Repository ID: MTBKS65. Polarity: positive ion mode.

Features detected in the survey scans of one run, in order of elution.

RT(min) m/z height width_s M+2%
21.24 117.590 1.0e4 38 -
21.24 1119.767 5.7e3 13 -
21.28 223.453 8.4e3 21 -
21.28 142.097 8.4e3 23 -
21.28 188.021 7.0e3 29 -
21.28 626.278 6.1e3 19 -
21.31 207.158 1.1e4 17 -
21.31 143.118 1.0e4 31 -
21.31 1148.758 9.9e3 32 -
21.31 236.186 6.7e3 11 -
21.36 224.012 8.4e3 24 -
21.39 810.835 4.6e3 11 -
21.42 379.029 1.4e4 67 -
21.42 267.236 1.1e4 27 -
21.46 381.035 2.6e4 29 -
21.46 378.017 7.7e3 27 -
21.46 117.591 4.4e3 15 -
21.49 224.185 1.2e4 11 -
21.49 198.185 1.2e4 63 -
21.52 812.419 1.4e4 33 -
21.52 727.361 9.6e3 14 -
21.57 446.291 1.4e4 12 -
21.60 224.185 1.7e4 27 -
21.60 811.877 7.7e3 74 -
21.63 117.590 9.4e3 82 -
21.66 249.206 1.8e4 54 -
21.66 539.622 1.4e4 33 -
21.66 469.347 9.8e3 61 -
21.66 612.289 9.4e3 13 -
21.66 224.012 4.5e3 8 -
21.70 610.273 1.8e4 164 -
21.70 611.263 6.6e3 34 -
21.73 195.087 1.1e4 30 -
21.76 249.206 1.7e4 47 -
21.76 324.207 9.0e3 23 -
21.81 381.035 2.1e4 9 -
21.84 559.361 9.0e3 20 -
21.88 223.450 6.7e3 17 -
21.94 610.295 1.3e4 34 -
21.94 142.097 8.7e3 22 -
21.94 1104.700 8.1e3 20 -
21.97 199.029 1.2e4 90 -
21.97 189.017 9.5e3 24 -
21.97 266.235 6.5e3 22 -
21.97 559.341 6.4e3 13 -
21.97 609.232 5.9e3 38 -
22.02 495.114 9.4e3 33 -
22.06 541.281 1.8e4 22 -
22.09 188.016 1.8e4 44 -
22.09 391.284 7.0e3 22 -
22.12 539.611 1.3e4 24 -
22.12 559.363 1.2e4 55 -
22.12 540.604 9.1e3 15 -
22.12 324.207 4.9e3 8 -
22.15 380.038 1.1e4 13 -
22.15 117.590 1.0e4 21 -
22.19 143.118 1.0e4 34 -
22.24 308.000 1.2e4 9 -
22.24 1119.766 6.9e3 51 -
22.27 381.035 2.2e4 25 -
22.27 189.015 1.3e4 60 -
22.27 641.269 1.2e4 45 -
22.27 304.636 1.1e4 85 -
22.27 834.406 9.7e3 41 -
22.30 188.019 1.8e4 101 -
22.30 142.097 1.2e4 23 -
22.37 810.954 1.1e4 10 -
22.37 1104.706 6.9e3 8 -
22.40 727.363 1.1e4 57 -
22.40 189.018 1.1e4 25 -
22.43 195.087 1.2e4 73 -
22.43 612.289 9.0e3 32 -
22.48 117.590 1.1e4 48 -
22.51 382.029 1.9e4 56 -
22.51 224.186 1.6e4 30 -
22.51 812.419 1.2e4 23 -
22.51 199.029 9.7e3 18 -
22.51 609.235 5.9e3 23 -
22.54 188.016 1.5e4 31 -
22.56 224.185 1.5e4 12 -
22.56 1132.738 7.6e3 9 -
22.56 379.044 6.4e3 15 -
22.66 188.019 1.7e4 43 -
22.66 249.206 1.4e4 56 -
22.66 308.000 1.3e4 30 -
22.70 495.114 1.0e4 70 -
22.70 811.879 6.1e3 28 -
22.75 551.853 1.2e4 15 -
22.78 818.411 2.0e4 34 -
22.78 1495.848 1.8e4 130 -
22.78 360.150 1.0e4 72 -
22.81 726.359 2.9e4 78 -
22.81 1102.619 1.1e4 16 -
22.81 189.017 1.0e4 84 -
22.84 380.036 1.1e4 33 -
22.87 405.201 7.6e3 82 -
22.90 224.185 1.7e4 36 -
22.90 607.263 1.5e4 12 -
22.93 1121.729 1.4e4 69 -
22.93 493.116 1.1e4 29 -
22.98 306.095 2.7e4 10 -
22.98 323.121 2.5e4 10 -
22.98 541.280 1.7e4 30 -
22.98 323.117 1.5e4 12 -
22.98 189.019 6.0e3 10 -
23.01 1495.837 1.2e4 23 -
23.01 1139.650 1.2e4 54 -
23.01 188.020 1.1e4 30 -
23.04 1118.764 9.5e3 92 -
23.07 188.016 1.8e4 49 -
23.07 188.019 1.7e4 58 -
23.07 377.032 1.4e4 255 -
23.07 810.452 1.2e4 137 -
23.13 308.000 1.3e4 36 -
23.13 1123.599 8.7e3 76 -
23.21 381.035 2.3e4 16 -
23.21 611.264 4.2e3 16 -
23.24 143.118 1.3e4 31 -
23.27 381.026 8.5e3 14 -
23.30 382.029 1.8e4 60 -
23.33 531.152 2.5e4 8 -
23.33 609.234 6.5e3 36 -
23.36 172.133 5.9e3 25 -
23.40 944.380 2.0e4 9 -
23.40 336.106 1.3e4 9 -
23.40 540.605 1.3e4 14 -
23.40 309.997 1.2e4 58 -
23.45 269.814 1.0e4 16 -
23.45 379.044 7.8e3 32 -
23.45 810.954 7.1e3 18 -
23.48 405.459 7.9e3 28 -
23.51 381.035 2.1e4 12 -
23.51 541.281 2.0e4 36 -
23.51 1102.621 1.1e4 51 -
23.54 405.201 6.6e3 55 -
23.57 189.019 6.4e3 22 -
23.57 377.046 4.7e3 14 -
23.60 224.185 1.2e4 16 -
23.63 249.206 1.9e4 15 -
23.63 611.276 8.0e3 17 -
23.67 304.646 9.3e3 108 -
23.67 239.211 7.3e3 15 -
23.70 223.457 1.1e4 37 -
23.70 188.021 8.5e3 34 -
23.70 834.407 8.5e3 12 -
23.73 469.339 1.1e4 39 -
23.73 559.363 1.0e4 121 -
23.73 1118.764 7.5e3 16 -
23.79 117.589 1.1e4 33 -
23.82 188.019 1.5e4 18 -
23.82 609.234 6.3e3 39 -
23.85 308.000 1.5e4 39 -
23.85 540.955 8.1e3 21 -
23.85 378.018 5.8e3 25 -
23.90 249.206 1.4e4 12 -
23.90 195.087 1.4e4 15 -
23.90 189.017 1.3e4 27 -
23.90 278.045 6.7e3 15 -
23.93 224.185 1.9e4 19 -
23.93 380.036 1.2e4 37 -
23.93 380.041 9.2e3 35 -
23.93 235.173 6.2e3 32 -
23.96 405.208 8.4e3 43 -
23.96 224.011 7.7e3 12 -
23.99 381.035 2.1e4 20 -
23.99 188.016 1.7e4 39 -
23.99 391.284 8.5e3 31 -
24.02 188.019 2.0e4 16 -
24.05 1139.650 1.1e4 15 -
24.05 818.368 7.1e3 27 -
24.08 224.185 1.2e4 10 -
24.08 267.236 8.2e3 25 -
24.08 1101.735 7.4e3 31 -
24.12 381.035 2.3e4 13 -
24.18 551.351 2.4e4 32 -
24.18 189.018 8.5e3 39 -
24.24 457.206 2.4e4 8 -
24.27 382.029 1.9e4 14 -
24.30 224.185 1.6e4 14 -
24.30 269.815 1.3e4 29 -
24.30 117.591 8.6e3 41 -
24.30 1119.769 7.8e3 14 -
24.35 249.206 1.6e4 29 -
24.35 810.953 8.0e3 41 -
24.38 818.913 1.8e4 34 -
24.41 224.185 1.8e4 21 -
24.41 199.029 1.5e4 109 -
24.44 188.019 1.6e4 39 -
24.44 142.097 1.3e4 22 -
24.44 304.646 7.0e3 43 -
24.47 266.228 9.0e3 90 -
24.47 189.019 4.8e3 15 -
24.50 117.590 1.2e4 17 -
24.50 1104.703 9.6e3 52 -
24.53 381.035 2.9e4 32 -
24.53 541.281 1.9e4 32 -
24.53 188.016 1.7e4 42 -
24.58 382.029 2.1e4 15 -
24.58 195.087 1.3e4 15 -
24.58 308.000 1.2e4 13 -
